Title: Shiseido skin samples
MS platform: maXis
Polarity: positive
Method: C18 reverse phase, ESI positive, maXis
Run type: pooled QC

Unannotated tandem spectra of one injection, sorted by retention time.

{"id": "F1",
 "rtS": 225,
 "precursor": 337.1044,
 "mz": [230.9227, 240.9205, 272.8921, 277.2172, 293.9189, 307.0367, 320.9601, 332.9327, 335.2199, 335.2440, 337.1016],
 "intensity": [13, 60, 55, 81, 50, 96, 52, 18, 47, 68, 1000]}

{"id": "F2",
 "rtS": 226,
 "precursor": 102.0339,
 "mz": [84.9597, 88.0232, 97.0262, 100.1345],
 "intensity": [696, 1000, 312, 42]}

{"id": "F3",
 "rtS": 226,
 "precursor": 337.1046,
 "mz": [202.8505, 217.0789, 227.8582, 238.8823, 254.8715, 282.8951, 283.8861, 298.1366, 298.9190, 299.3555, 300.2666, 308.9096, 313.1922, 318.8996, 318.9564, 334.3545, 335.2144, 337.1080],
 "intensity": [35, 109, 147, 120, 86, 107, 76, 53, 92, 50, 34, 104, 47, 64, 76, 35, 99, 1000]}

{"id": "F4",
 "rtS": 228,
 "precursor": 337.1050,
 "mz": [236.1335, 237.1093, 255.0993, 263.8776, 278.2128, 281.9044, 292.9326, 297.0641, 299.8898, 308.9134, 315.9395, 321.2151, 335.2353, 337.1068],
 "intensity": [20, 119, 96, 48, 130, 123, 67, 168, 71, 126, 33, 86, 161, 1000]}

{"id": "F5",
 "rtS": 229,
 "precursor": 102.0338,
 "mz": [84.9583, 88.0237, 97.0322],
 "intensity": [1000, 462, 875]}

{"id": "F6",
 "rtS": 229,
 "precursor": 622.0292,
 "mz": [164.0156, 206.9722, 243.9387, 265.8232, 274.8476, 323.0479, 328.0264, 331.9551, 339.8103, 420.7799, 426.8097, 430.8508, 439.3383, 497.3615, 497.8006, 511.0298, 540.0084, 622.0311],
 "intensity": [85, 127, 94, 54, 91, 57, 53, 130, 85, 92, 51, 60, 62, 76, 58, 75, 123, 1000]}

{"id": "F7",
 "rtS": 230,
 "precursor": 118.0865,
 "mz": [99.9851, 118.0871],
 "intensity": [112, 1000]}

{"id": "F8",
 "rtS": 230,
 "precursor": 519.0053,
 "mz": [135.0046, 166.9539, 196.9528, 229.9198, 333.8229, 342.9257, 355.4146, 420.3762, 455.2157, 460.9802, 498.1316, 498.4889, 507.5003, 508.0051, 510.9989, 515.0002, 517.0057, 519.0075],
 "intensity": [132, 94, 108, 156, 127, 102, 153, 115, 90, 92, 106, 420, 1000, 102, 97, 92, 102, 265]}

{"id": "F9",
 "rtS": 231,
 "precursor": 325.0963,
 "mz": [85.0624, 101.0605, 170.0942, 279.1715, 303.0161, 325.0972],
 "intensity": [16, 122, 226, 118, 137, 1000]}

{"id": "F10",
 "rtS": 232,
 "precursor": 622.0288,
 "mz": [213.9140, 229.9221, 248.9130, 312.8228, 349.9651, 359.8871, 371.8695, 374.8184, 383.8166, 392.8345, 402.3293, 437.3503, 455.9857, 508.7916, 539.9968, 558.7783, 618.4765, 622.0321],
 "intensity": [88, 106, 78, 75, 86, 96, 96, 154, 79, 79, 82, 75, 139, 97, 138, 84, 123, 1000]}

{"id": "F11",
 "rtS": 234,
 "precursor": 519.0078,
 "mz": [292.8784, 321.9211, 330.8763, 337.1073, 387.2774, 419.2321, 458.4812, 466.2972, 474.9943, 480.5044, 480.9925, 498.4914, 498.5329, 498.6529, 501.0532, 507.5015, 507.9880, 517.2935],
 "intensity": [102, 143, 150, 87, 101, 87, 88, 96, 87, 129, 90, 317, 103, 112, 134, 1000, 81, 88]}

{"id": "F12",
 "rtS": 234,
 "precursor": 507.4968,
 "mz": [180.9780, 227.9320, 229.9231, 248.9177, 259.9201, 321.9214, 370.9106, 384.9940, 396.3990, 423.9170, 451.4828, 454.9896, 459.8674, 464.0009, 490.4787, 498.4998, 499.0033, 507.4931],
 "intensity": [177, 163, 149, 151, 169, 193, 250, 225, 181, 233, 151, 181, 173, 175, 237, 392, 308, 1000]}

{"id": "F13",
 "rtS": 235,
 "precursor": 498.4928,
 "mz": [176.0006, 296.8697, 321.9370, 326.9209, 336.8857, 338.3215, 342.9314, 355.9714, 369.3691, 370.8797, 380.3871, 383.7580, 420.8784, 436.3554, 451.5074, 471.8122, 496.7859, 498.4936],
 "intensity": [416, 524, 512, 446, 500, 422, 446, 548, 488, 536, 584, 440, 488, 626, 548, 404, 434, 1000]}

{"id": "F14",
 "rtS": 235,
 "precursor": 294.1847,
 "mz": [189.9563, 203.0815, 212.9212, 215.0816, 233.2212, 241.9507, 242.9372, 248.9525, 283.9728, 285.9324, 294.1879],
 "intensity": [115, 72, 88, 80, 67, 110, 42, 36, 108, 98, 1000]}

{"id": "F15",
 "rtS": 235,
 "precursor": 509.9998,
 "mz": [171.0059, 293.9279, 312.9620, 350.9143, 363.0065, 395.4832, 404.4951, 405.8481, 424.4989, 433.0343, 433.5126, 452.8033, 456.8236, 498.4948, 499.0096, 499.1614, 507.5000, 508.0088],
 "intensity": [119, 136, 93, 117, 86, 120, 99, 110, 120, 105, 99, 100, 89, 442, 119, 86, 1000, 99]}

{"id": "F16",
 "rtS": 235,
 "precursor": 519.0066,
 "mz": [204.9958, 237.9146, 246.9309, 276.0100, 282.9793, 321.9300, 390.8617, 395.4829, 404.4936, 422.8532, 451.4917, 454.9364, 480.4767, 489.4904, 498.4984, 507.5308, 507.9865, 519.0030],
 "intensity": [224, 239, 339, 242, 242, 229, 249, 307, 524, 259, 491, 329, 334, 302, 1000, 349, 501, 239]}

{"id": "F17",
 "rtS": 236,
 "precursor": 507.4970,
 "mz": [168.9763, 181.9798, 234.9132, 249.0234, 360.8599, 373.8596, 385.7888, 402.8579, 416.3731, 428.8349, 436.7900, 454.8289, 480.4896, 490.9719, 496.8840, 497.9045, 498.4975, 507.4952],
 "intensity": [84, 87, 91, 105, 92, 114, 96, 96, 100, 89, 98, 119, 143, 96, 118, 105, 404, 1000]}

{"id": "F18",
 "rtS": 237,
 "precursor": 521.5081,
 "mz": [95.0077, 303.8343, 321.9352, 324.8118, 368.8614, 396.9913, 401.9199, 418.8729, 423.1441, 442.4916, 450.8470, 480.3053, 506.4751, 507.4956, 508.0005, 509.4851, 509.9915, 516.5028],
 "intensity": [144, 148, 194, 179, 197, 199, 166, 148, 177, 164, 158, 235, 171, 1000, 453, 272, 153, 206]}

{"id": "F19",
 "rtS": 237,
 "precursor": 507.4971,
 "mz": [247.8979, 281.8995, 286.8327, 293.9007, 352.8817, 410.3705, 424.8546, 448.8538, 451.4834, 453.9350, 470.7957, 475.3645, 478.3880, 489.4863, 495.8294, 498.4977, 499.4950, 507.4950],
 "intensity": [292, 441, 365, 312, 233, 420, 233, 292, 396, 288, 281, 292, 278, 615, 351, 1000, 389, 764]}

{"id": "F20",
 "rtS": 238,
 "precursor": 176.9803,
 "mz": [136.9528, 140.9596, 159.9693, 176.9790],
 "intensity": [179, 216, 116, 1000]}

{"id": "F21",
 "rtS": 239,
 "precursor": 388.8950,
 "mz": [149.0235, 167.0352, 269.9395, 274.8974, 302.8774, 314.8543, 316.8497, 317.8564, 328.9262, 333.8640, 342.8384, 356.8465, 368.8862, 370.0026, 370.8881, 372.9023, 387.2407, 388.8926],
 "intensity": [540, 271, 203, 183, 266, 221, 281, 221, 196, 183, 193, 186, 193, 246, 264, 186, 289, 1000]}

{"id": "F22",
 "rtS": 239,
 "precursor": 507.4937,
 "mz": [247.9310, 248.9971, 256.9665, 282.8309, 321.8808, 339.0087, 339.9370, 340.9235, 368.8717, 423.8788, 445.7568, 449.5433, 451.4835, 460.5089, 480.7962, 498.5002, 499.0747, 507.5007],
 "intensity": [256, 202, 311, 229, 278, 335, 229, 202, 202, 283, 207, 256, 245, 275, 248, 1000, 248, 562]}

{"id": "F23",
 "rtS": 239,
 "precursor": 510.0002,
 "mz": [281.1166, 285.9498, 359.8744, 378.9860, 388.8430, 396.8432, 426.8042, 433.9543, 446.8316, 451.4904, 480.4859, 481.8135, 487.8271, 498.4953, 498.9897, 507.4937, 507.9947, 508.0323],
 "intensity": [77, 97, 117, 77, 93, 87, 81, 90, 99, 280, 131, 75, 91, 250, 90, 1000, 209, 93]}

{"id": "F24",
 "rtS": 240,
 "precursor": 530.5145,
 "mz": [238.8817, 238.9552, 334.3602, 352.8833, 356.8441, 368.9122, 386.9724, 434.8193, 438.9289, 451.9437, 458.8204, 476.3217, 498.4903, 507.5000, 507.6703, 510.0079, 519.5146, 528.5176],
 "intensity": [390, 408, 458, 413, 368, 534, 453, 493, 448, 377, 624, 363, 471, 1000, 435, 395, 458, 700]}

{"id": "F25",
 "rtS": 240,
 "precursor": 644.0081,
 "mz": [353.9556, 376.8166, 386.8840, 417.9982, 426.8320, 443.7821, 458.8255, 487.1723, 506.8119, 507.8548, 508.8486, 511.6841, 535.7921, 545.2891, 605.7893, 622.9958, 641.5388, 644.0128],
 "intensity": [159, 185, 144, 142, 161, 174, 170, 152, 150, 140, 131, 146, 150, 251, 165, 157, 148, 1000]}

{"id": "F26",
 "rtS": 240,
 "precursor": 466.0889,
 "mz": [156.0774, 202.1032, 222.9421, 262.9171, 267.8464, 325.0295, 327.1193, 332.8593, 356.8130, 368.8752, 379.9441, 409.9214, 415.8413, 422.0008, 428.3597, 444.8425, 446.8510, 466.0822],
 "intensity": [159, 142, 250, 223, 137, 142, 150, 135, 166, 157, 166, 200, 160, 139, 135, 232, 200, 1000]}

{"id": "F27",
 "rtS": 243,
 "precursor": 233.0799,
 "mz": [91.0537, 103.0516, 105.0705, 157.9683, 178.0790, 181.0379, 191.1023, 192.0895, 197.0170, 203.0922, 205.1004, 205.2009, 216.9357, 218.1082, 219.1116, 233.0766],
 "intensity": [380, 42, 141, 159, 80, 90, 90, 119, 78, 121, 320, 29, 125, 161, 118, 1000]}

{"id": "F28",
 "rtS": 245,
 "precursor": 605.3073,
 "mz": [191.0815, 197.9075, 218.1128, 229.0703, 231.1097, 233.1332, 234.1215, 278.1908, 279.1938, 329.2130, 335.3493, 379.8025, 380.8529, 410.8416, 428.7999, 474.3457, 517.7596, 589.1231],
 "intensity": [55, 63, 39, 54, 41, 281, 61, 1000, 280, 46, 72, 47, 72, 36, 63, 51, 39, 45]}

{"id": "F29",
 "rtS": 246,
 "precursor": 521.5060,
 "mz": [170.0080, 234.9011, 298.9079, 310.9143, 313.8777, 321.9456, 344.9289, 409.8523, 442.4826, 454.9627, 487.3015, 498.4950, 498.7279, 499.5000, 507.4971, 507.9960, 510.0335, 516.4990],
 "intensity": [114, 142, 156, 141, 129, 164, 180, 122, 124, 197, 130, 562, 134, 192, 1000, 309, 114, 268]}

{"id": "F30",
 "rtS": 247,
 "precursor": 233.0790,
 "mz": [101.0593, 191.9528, 201.1170, 216.0500, 221.1565, 233.0780],
 "intensity": [139, 84, 150, 87, 147, 1000]}

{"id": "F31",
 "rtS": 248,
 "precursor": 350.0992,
 "mz": [123.0317, 151.0931, 159.1150, 207.1707, 255.9553, 264.9078, 268.1226, 308.9055, 322.9108, 323.6862, 329.9608, 332.2153, 332.8901, 333.2994, 334.1067, 340.8932, 348.2559, 350.0985],
 "intensity": [41, 25, 44, 30, 35, 28, 33, 29, 18, 16, 29, 32, 38, 30, 32, 42, 35, 1000]}

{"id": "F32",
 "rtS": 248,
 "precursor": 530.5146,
 "mz": [229.9148, 290.9725, 348.9897, 362.8276, 397.9784, 404.3346, 417.8678, 458.9263, 466.8403, 468.8330, 471.0218, 483.0312, 487.0071, 498.4945, 507.4968, 507.9961, 510.1219, 519.5027],
 "intensity": [214, 206, 251, 200, 166, 231, 304, 223, 166, 304, 276, 217, 265, 172, 1000, 228, 189, 313]}

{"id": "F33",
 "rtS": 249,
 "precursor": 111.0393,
 "mz": [82.0185, 88.0228, 91.8593, 97.0282, 97.9883, 100.0327, 102.0310],
 "intensity": [390, 702, 60, 1000, 103, 865, 220]}

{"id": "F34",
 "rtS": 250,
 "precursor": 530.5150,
 "mz": [253.9131, 312.8376, 326.8679, 370.8014, 386.4764, 397.8492, 407.8488, 428.1819, 429.8545, 436.3341, 440.9572, 475.9085, 489.7573, 498.5332, 505.9929, 507.5066, 512.9008, 528.0175],
 "intensity": [350, 263, 290, 343, 267, 320, 363, 493, 293, 357, 453, 300, 283, 280, 347, 1000, 533, 453]}

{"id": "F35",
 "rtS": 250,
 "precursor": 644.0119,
 "mz": [183.0668, 307.8947, 314.8384, 341.2366, 400.8071, 423.7784, 425.8349, 437.8565, 449.3343, 459.3424, 463.3469, 481.8083, 533.3330, 557.7745, 582.9200, 633.0273, 638.9148, 644.0076],
 "intensity": [157, 191, 198, 244, 167, 364, 207, 327, 250, 198, 207, 198, 164, 271, 145, 204, 287, 1000]}

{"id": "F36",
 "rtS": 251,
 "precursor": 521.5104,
 "mz": [129.0971, 377.9798, 395.4791, 396.8516, 398.8580, 436.3392, 436.8094, 462.8971, 464.2933, 465.1442, 489.8933, 498.4855, 498.9931, 501.4587, 507.5009, 507.9989, 508.4964, 510.5075],
 "intensity": [162, 230, 222, 224, 190, 170, 242, 188, 180, 222, 170, 1000, 574, 275, 1000, 299, 230, 222]}

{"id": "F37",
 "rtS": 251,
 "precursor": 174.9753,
 "mz": [131.0821, 133.9249, 138.9815, 159.9705, 169.9886],
 "intensity": [816, 734, 927, 1000, 532]}

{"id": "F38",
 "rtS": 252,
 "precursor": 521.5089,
 "mz": [136.0101, 271.9335, 341.9340, 378.8376, 389.9739, 394.1667, 433.4801, 454.9454, 489.1351, 489.3081, 495.8092, 498.4901, 498.6840, 499.1284, 507.4990, 507.9995, 509.0170, 516.5011],
 "intensity": [159, 157, 156, 157, 171, 159, 172, 127, 150, 142, 135, 365, 136, 151, 1000, 427, 201, 147]}

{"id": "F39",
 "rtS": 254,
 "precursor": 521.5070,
 "mz": [279.7875, 339.4208, 350.9741, 367.8756, 370.8498, 389.2823, 435.3584, 452.9436, 478.4311, 480.4718, 480.5149, 482.4575, 498.4933, 498.9946, 500.7663, 507.4983, 508.0059, 509.9968],
 "intensity": [155, 196, 164, 157, 247, 172, 160, 155, 182, 172, 210, 254, 460, 373, 167, 1000, 284, 320]}

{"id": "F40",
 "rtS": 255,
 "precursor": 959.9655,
 "mz": [130.0554, 510.8521, 520.8250, 539.6295, 629.8035, 644.7509, 708.6269, 731.8997, 748.6679, 764.3430, 789.6685, 815.6403, 828.6802, 844.9708, 880.6855, 921.7043, 957.9838, 959.9685],
 "intensity": [108, 100, 70, 77, 74, 62, 125, 76, 73, 108, 66, 68, 90, 92, 106, 69, 88, 1000]}

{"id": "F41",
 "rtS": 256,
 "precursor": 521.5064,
 "mz": [291.9519, 294.9095, 371.8716, 383.2805, 441.9261, 457.8253, 465.8456, 480.9786, 498.5011, 498.9947, 499.4816, 507.5050, 508.0062, 508.5040, 509.5133, 509.9868, 510.8642, 516.5140],
 "intensity": [191, 149, 172, 165, 256, 147, 161, 207, 1000, 207, 158, 964, 494, 296, 138, 140, 156, 356]}

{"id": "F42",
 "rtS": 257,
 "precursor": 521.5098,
 "mz": [236.9650, 248.9295, 264.9349, 311.9652, 330.9616, 424.4807, 434.0095, 446.8661, 454.0473, 480.4662, 489.9159, 498.4981, 501.7627, 506.8264, 507.5063, 507.9970, 516.5049, 520.0057],
 "intensity": [201, 207, 241, 281, 199, 186, 216, 175, 254, 182, 254, 397, 167, 241, 1000, 816, 336, 199]}

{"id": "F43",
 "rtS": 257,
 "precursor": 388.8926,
 "mz": [231.8952, 232.8561, 256.8957, 262.9176, 274.8914, 276.9905, 296.8691, 300.9239, 302.3340, 316.8522, 321.8408, 333.8561, 336.8902, 359.8574, 370.3696, 370.8843, 371.8846, 388.8945],
 "intensity": [307, 331, 375, 280, 270, 225, 276, 249, 314, 748, 290, 239, 290, 222, 225, 403, 201, 1000]}

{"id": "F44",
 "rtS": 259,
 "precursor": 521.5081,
 "mz": [368.9872, 385.3906, 414.2955, 423.1574, 436.8005, 451.4854, 485.9891, 498.4919, 499.5134, 502.9051, 507.4961, 507.9913, 509.0091, 509.5256, 510.4683, 511.0118, 512.9059, 517.5063],
 "intensity": [275, 216, 218, 185, 200, 216, 185, 601, 308, 196, 1000, 250, 232, 252, 183, 350, 206, 232]}

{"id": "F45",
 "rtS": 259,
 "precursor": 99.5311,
 "mz": [87.0042, 88.0237, 97.0286],
 "intensity": [1000, 593, 411]}

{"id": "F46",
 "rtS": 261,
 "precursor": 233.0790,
 "mz": [97.9991, 202.7677, 211.9548, 212.0584, 229.9607, 230.9503, 233.0806],
 "intensity": [236, 188, 51, 38, 322, 104, 1000]}

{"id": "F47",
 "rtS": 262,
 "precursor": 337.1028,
 "mz": [206.8797, 212.9178, 224.9021, 239.2366, 254.8734, 269.1477, 281.0363, 284.8852, 295.0383, 314.8556, 317.0469, 319.1965, 335.1482, 337.1058],
 "intensity": [94, 56, 81, 69, 68, 71, 93, 56, 38, 91, 45, 45, 89, 1000]}

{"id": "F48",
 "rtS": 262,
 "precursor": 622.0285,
 "mz": [256.0646, 265.9407, 287.9425, 293.8238, 325.9526, 329.9569, 352.9527, 359.8663, 384.9969, 385.7361, 411.8308, 441.0006, 457.9589, 506.8183, 507.3051, 540.0024, 555.7966, 622.0279],
 "intensity": [62, 69, 64, 63, 72, 53, 57, 87, 67, 53, 53, 73, 72, 56, 115, 161, 61, 1000]}

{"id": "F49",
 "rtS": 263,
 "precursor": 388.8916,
 "mz": [236.8814, 253.0697, 310.9153, 316.8590, 328.9240, 331.2602, 332.8515, 336.8849, 337.3861, 350.8901, 352.8751, 353.8686, 368.8838, 369.8834, 370.8270, 370.8948, 386.8839, 388.8925],
 "intensity": [232, 246, 254, 475, 293, 311, 336, 236, 479, 236, 439, 314, 657, 218, 296, 596, 346, 1000]}

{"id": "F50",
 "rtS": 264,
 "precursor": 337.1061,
 "mz": [103.0736, 188.9199, 240.9041, 290.8961, 303.2318, 308.9500, 314.8705, 317.1840, 329.8797, 335.0191, 335.1467, 335.1762, 337.1065],
 "intensity": [158, 146, 83, 157, 109, 72, 101, 84, 109, 107, 99, 190, 1000]}

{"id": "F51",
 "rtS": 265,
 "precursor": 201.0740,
 "mz": [141.0449, 201.0758],
 "intensity": [217, 1000]}

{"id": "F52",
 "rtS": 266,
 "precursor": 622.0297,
 "mz": [227.9289, 232.9243, 246.9677, 289.9445, 308.9521, 323.0439, 331.9504, 351.9566, 352.8596, 354.9438, 393.3226, 393.9601, 413.9606, 423.7685, 558.0208, 571.7491, 599.5500, 622.0301],
 "intensity": [94, 86, 110, 136, 76, 81, 75, 78, 93, 90, 83, 101, 81, 91, 129, 103, 81, 1000]}

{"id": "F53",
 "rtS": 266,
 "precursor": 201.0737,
 "mz": [170.9799, 201.0748],
 "intensity": [48, 1000]}

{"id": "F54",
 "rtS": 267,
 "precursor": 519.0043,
 "mz": [175.9896, 190.0156, 250.9075, 395.4821, 454.9622, 456.3380, 460.3253, 480.5019, 498.4955, 498.5417, 498.6507, 505.6054, 507.5010, 507.6733, 507.9944, 508.5070, 509.9969, 517.0522],
 "intensity": [105, 95, 85, 141, 85, 87, 93, 106, 612, 95, 87, 118, 1000, 89, 126, 93, 93, 127]}

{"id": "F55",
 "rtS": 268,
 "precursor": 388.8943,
 "mz": [218.9047, 253.9520, 274.8955, 295.8234, 310.9209, 313.2043, 314.8392, 314.8750, 318.8589, 334.8621, 338.8941, 350.8738, 352.8643, 368.9064, 369.8844, 370.0228, 370.8802, 386.8833],
 "intensity": [393, 665, 1000, 476, 359, 412, 350, 345, 369, 398, 374, 602, 374, 480, 612, 437, 374, 456]}

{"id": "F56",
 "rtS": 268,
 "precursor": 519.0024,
 "mz": [191.0189, 327.9088, 368.9740, 451.4903, 463.3828, 480.5279, 488.8144, 498.4899, 498.9976, 499.1419, 499.4926, 507.4993, 507.9922, 510.2192, 511.5229, 511.7679, 516.5170, 519.0096],
 "intensity": [151, 170, 179, 243, 133, 142, 199, 842, 153, 145, 204, 1000, 346, 127, 139, 138, 223, 139]}

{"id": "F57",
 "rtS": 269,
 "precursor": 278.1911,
 "mz": [155.0815, 167.0300, 177.9753, 191.0842, 205.0972, 233.9086, 241.9120, 255.0841, 258.9196, 261.9279, 266.9467, 269.9254, 278.1903],
 "intensity": [108, 151, 135, 134, 45, 98, 85, 105, 72, 147, 271, 163, 1000]}

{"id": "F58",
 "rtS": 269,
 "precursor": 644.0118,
 "mz": [116.9990, 177.0273, 222.9121, 266.8861, 304.1200, 364.8658, 434.7760, 455.7422, 456.8595, 460.3495, 494.8279, 512.7747, 553.7755, 555.7347, 560.9005, 568.8831, 582.3309, 644.0126],
 "intensity": [257, 33, 136, 287, 66, 252, 42, 121, 123, 197, 274, 127, 35, 101, 70, 215, 114, 1000]}

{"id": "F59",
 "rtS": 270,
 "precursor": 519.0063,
 "mz": [248.9946, 272.8278, 312.9694, 330.9679, 334.9823, 386.4724, 411.9480, 415.3402, 450.1685, 451.9388, 452.0224, 453.4861, 483.1320, 498.4871, 504.8482, 507.4947, 508.5009, 519.0135],
 "intensity": [156, 141, 133, 145, 143, 145, 133, 176, 143, 158, 337, 159, 135, 1000, 231, 781, 173, 161]}

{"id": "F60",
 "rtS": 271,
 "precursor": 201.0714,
 "mz": [105.0326, 155.9864, 159.9646, 177.9565, 182.9053, 201.0716],
 "intensity": [180, 198, 238, 210, 220, 1000]}

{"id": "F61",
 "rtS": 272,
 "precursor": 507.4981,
 "mz": [96.0370, 185.9467, 238.9567, 247.9308, 250.9082, 266.8478, 283.8956, 304.9980, 326.2063, 330.3878, 330.9508, 351.8600, 395.4768, 460.5016, 469.4816, 498.3520, 498.4886, 507.5026],
 "intensity": [259, 251, 230, 413, 209, 256, 295, 290, 232, 206, 277, 313, 501, 198, 198, 222, 543, 1000]}

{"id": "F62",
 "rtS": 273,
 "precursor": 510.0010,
 "mz": [228.9116, 250.9149, 266.9498, 429.7933, 447.5058, 451.9951, 454.8009, 461.4936, 464.8327, 480.4747, 490.5090, 495.0653, 498.4927, 498.6587, 498.9882, 504.7137, 507.5026, 508.0000],
 "intensity": [99, 79, 114, 83, 121, 74, 89, 97, 113, 103, 96, 88, 315, 176, 132, 82, 1000, 278]}

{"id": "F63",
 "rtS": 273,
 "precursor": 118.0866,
 "mz": [118.0332, 118.0866, 118.1132],
 "intensity": [133, 1000, 165]}

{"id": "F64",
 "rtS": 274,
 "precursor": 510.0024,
 "mz": [225.9305, 229.9199, 235.9744, 274.8955, 326.8891, 367.8742, 407.9733, 436.7696, 439.8100, 444.8400, 466.7984, 498.4935, 498.6872, 498.9848, 507.5017, 507.5742, 508.0012, 508.0631],
 "intensity": [146, 123, 125, 119, 150, 123, 161, 147, 137, 122, 131, 700, 141, 342, 1000, 123, 272, 150]}

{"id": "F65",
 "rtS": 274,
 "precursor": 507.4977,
 "mz": [133.9744, 228.9092, 245.9400, 292.9027, 322.8853, 343.1944, 358.9417, 360.9277, 370.3749, 449.8459, 465.8499, 480.4797, 480.5154, 483.9850, 498.4976, 498.9981, 499.5000, 507.4973],
 "intensity": [67, 68, 135, 106, 79, 109, 103, 63, 77, 94, 118, 62, 71, 65, 378, 151, 73, 1000]}

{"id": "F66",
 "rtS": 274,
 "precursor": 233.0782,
 "mz": [175.1030, 202.9186, 202.9459, 233.0776],
 "intensity": [85, 151, 156, 1000]}

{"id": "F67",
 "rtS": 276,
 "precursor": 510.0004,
 "mz": [229.0282, 263.9417, 323.1118, 356.9033, 373.2154, 395.4802, 399.7943, 402.9958, 428.9718, 439.8585, 480.4856, 489.5067, 498.5061, 498.9967, 499.0930, 507.4991, 508.0034, 508.4941],
 "intensity": [134, 74, 77, 98, 131, 101, 126, 74, 94, 117, 78, 77, 267, 163, 69, 1000, 249, 122]}

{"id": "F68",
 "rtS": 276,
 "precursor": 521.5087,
 "mz": [116.9994, 225.0371, 274.8378, 312.9551, 314.8892, 341.8586, 351.8116, 432.4550, 433.9413, 446.1804, 496.3469, 498.4926, 498.9899, 507.4920, 508.0026, 509.4882, 509.9846, 516.5055],
 "intensity": [364, 313, 350, 380, 286, 344, 313, 296, 414, 401, 391, 1000, 364, 990, 986, 522, 293, 838]}

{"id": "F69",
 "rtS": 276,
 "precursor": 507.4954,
 "mz": [284.8676, 320.9004, 372.8649, 374.8117, 386.4759, 398.7679, 408.8542, 418.8705, 469.1527, 477.3346, 484.8123, 484.8655, 485.9185, 498.4843, 498.6090, 499.0050, 505.5582, 507.4989],
 "intensity": [186, 162, 118, 156, 154, 243, 119, 177, 134, 150, 166, 131, 169, 328, 144, 285, 128, 1000]}

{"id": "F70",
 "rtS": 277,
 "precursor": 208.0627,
 "mz": [170.0403, 170.9576, 173.0208, 184.1139, 188.9705, 197.0542, 197.2092],
 "intensity": [256, 260, 277, 498, 172, 1000, 84]}

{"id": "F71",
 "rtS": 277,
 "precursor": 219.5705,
 "mz": [102.0924, 151.9255, 185.1206, 195.9529, 202.2275, 208.0680, 218.0296],
 "intensity": [930, 1000, 574, 380, 892, 667, 434]}

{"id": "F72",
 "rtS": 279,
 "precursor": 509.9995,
 "mz": [153.0057, 246.9096, 248.9155, 250.9184, 303.0001, 332.8361, 377.8226, 428.8330, 432.4715, 449.8228, 452.9553, 480.5825, 491.9918, 498.4940, 498.6616, 498.9798, 507.5070, 507.9899],
 "intensity": [124, 109, 185, 246, 138, 136, 111, 160, 130, 113, 149, 127, 146, 735, 163, 152, 1000, 328]}

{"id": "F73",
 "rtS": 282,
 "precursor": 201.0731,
 "mz": [175.0146, 179.0234, 201.0754],
 "intensity": [86, 52, 1000]}

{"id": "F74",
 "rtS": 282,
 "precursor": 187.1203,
 "mz": [120.0318, 128.0264, 133.0169, 152.9661, 163.9620, 165.0069, 168.9995, 170.9662, 187.1209],
 "intensity": [23, 70, 37, 209, 186, 178, 143, 399, 1000]}
